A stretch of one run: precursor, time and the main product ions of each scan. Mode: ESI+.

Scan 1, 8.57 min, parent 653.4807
m/z;Abundance
386.4551;79
649.4951;50
650.4654;86
651.5031;45
653.4800;1000

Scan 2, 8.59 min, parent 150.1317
m/z;Abundance
120.0809;13
134.0973;71
135.1052;482
136.1082;72
150.1295;1000

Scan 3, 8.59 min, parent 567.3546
m/z;Abundance
158.9641;143
226.9548;171
523.4299;29
525.4088;39
527.4438;35
552.2926;33
565.4242;624
567.3528;1000

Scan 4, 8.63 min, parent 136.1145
m/z;Abundance
121.0895;566
132.0789;51
134.0958;83
136.1142;1000

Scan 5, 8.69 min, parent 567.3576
m/z;Abundance
219.7823;48
226.9609;77
384.7410;42
460.7144;48
564.5685;34
565.4284;306
567.3515;1000

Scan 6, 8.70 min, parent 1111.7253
m/z;Abundance
565.4149;115
566.4398;32
567.3480;1000
568.3531;403
569.3482;76
570.3691;29
633.6726;42
686.2773;45
844.6338;34

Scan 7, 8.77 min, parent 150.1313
m/z;Abundance
120.0831;20
121.0876;14
122.1027;9
134.0969;66
135.0214;9
135.1057;551
136.1104;44
150.1287;1000

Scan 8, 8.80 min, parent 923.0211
m/z;Abundance
247.9357;107
250.9010;150
317.9448;127
321.9278;209
337.9626;115
339.9423;130
341.9387;166
362.9242;281
411.9351;182
433.9440;376
442.0043;119
451.9568;130
453.9457;265
523.9525;111
543.9555;186
545.9455;300
565.9556;522
566.9611;265
655.9861;99
675.9790;174
677.9705;703
678.9650;273
743.3290;158
761.8420;174
789.9864;1000
790.9803;356
808.0122;119
862.8996;166
921.0364;178

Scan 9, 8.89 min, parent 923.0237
m/z;Abundance
247.9460;142
319.9320;156
320.9181;174
321.9358;504
341.9366;136
358.9300;124
411.9669;89
431.9338;74
433.9527;203
452.9693;80
453.9481;372
467.2369;115
503.9417;86
523.9686;74
545.9578;124
565.9655;301
566.9639;224
655.9508;195
656.9947;89
657.9674;257
675.9830;130
677.9740;817
678.9610;348
697.9614;112
771.0016;124
789.9848;1000
790.9872;463
807.9890;118
813.9749;118
844.1785;103
908.3675;124

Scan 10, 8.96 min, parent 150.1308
m/z;Abundance
120.0793;33
127.9864;23
134.0951;128
135.1056;592
136.1098;115
150.1298;1000

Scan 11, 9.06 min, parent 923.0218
m/z;Abundance
250.9158;202
257.9477;72
260.9592;52
268.9242;83
299.9198;63
319.9313;121
321.9365;199
339.9421;206
340.9191;63
341.9222;92
411.9432;137
431.9352;70
433.9357;278
434.9469;58
436.9189;92
451.9500;67
452.9364;70
453.9470;186
454.9146;128
471.9548;79
523.9536;114
543.9539;134
545.9481;141
565.9620;475
566.9434;208
655.9626;63
657.9647;170
675.9717;141
677.9760;868
678.9708;170
737.2383;78
769.9901;96
789.9818;1000
790.9849;240
791.9908;56
878.7592;92

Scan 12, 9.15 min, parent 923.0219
m/z;Abundance
248.9976;60
250.9205;109
319.9388;86
321.9356;217
341.9304;138
411.9473;66
413.9384;54
431.9596;53
433.9482;111
435.2870;53
453.9485;200
454.9367;61
482.9804;54
523.9641;60
524.9421;61
543.9705;129
545.9530;106
563.9562;79
565.9625;352
566.9644;61
568.9532;110
632.9541;53
635.9611;94
645.1038;56
655.9521;69
657.9735;142
658.9815;60
676.9946;58
677.9765;506
678.9716;125
769.9874;56
789.9977;880
790.9930;156
888.1398;56
917.5160;54
923.0126;1000

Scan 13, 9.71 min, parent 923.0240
m/z;Abundance
219.9808;57
247.9396;72
248.9093;53
256.9776;84
259.9495;51
267.0243;57
299.9302;85
319.9211;68
321.9312;169
331.9665;70
339.9375;60
370.9743;73
413.9406;73
431.9443;91
432.9285;53
433.9368;130
440.0142;60
451.9461;100
453.9471;192
454.9268;115
523.9508;57
543.9545;175
545.9506;121
563.9708;138
564.9306;68
565.9604;401
566.9562;190
657.9761;119
675.9927;54
677.9755;626
678.9829;94
770.0019;62
789.9861;814
790.9942;119
808.0048;72
923.0118;1000

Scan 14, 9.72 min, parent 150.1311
m/z;Abundance
120.0822;46
134.0980;91
135.1057;455
136.1096;143
150.1297;1000

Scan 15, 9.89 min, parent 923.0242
m/z;Abundance
175.9878;73
238.9554;44
247.9331;78
250.9187;72
258.9606;57
268.9348;51
299.9254;47
319.9377;208
320.9240;81
321.9302;207
332.9704;69
339.9399;51
340.9222;53
341.9399;96
431.9462;83
433.9394;105
451.9539;64
453.9539;133
454.9288;102
515.9542;109
523.9641;48
543.9542;157
545.9755;96
563.9715;72
565.9603;539
566.9552;89
657.9667;171
671.3824;54
675.9825;106
677.9807;705
678.9795;127
769.9698;46
789.9874;1000
791.0000;122
808.0106;67
923.0140;719

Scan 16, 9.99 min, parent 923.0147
m/z;Abundance
248.9160;50
259.9375;42
297.9357;51
319.9373;55
320.9182;53
321.9336;232
339.9362;69
341.9325;62
360.9517;42
362.9318;48
409.9497;48
413.9458;50
431.9454;80
433.9475;129
436.9516;46
453.9554;179
454.9429;56
474.9351;47
515.9641;55
523.9830;57
543.9603;67
544.9567;49
545.9624;71
563.9679;128
565.9686;410
648.4000;48
655.9736;57
657.9788;123
675.9874;129
677.9835;674
678.9819;122
769.9954;76
789.9954;514
790.9974;185
879.5624;45
923.0253;1000

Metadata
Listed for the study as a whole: unidentified soil organisms, unidentified plant colonizing microorganisms
MS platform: micrOTOF-Q II
Preparation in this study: Swabs soaked in ethyl acetate used to sample plant surfaces and soil; extracts analysed by LC-MS on a micrOTOF-Q II.
Material: leaf swab
Extract: ethyl acetate
Project: Tomato Plant 3D Swabs with controls
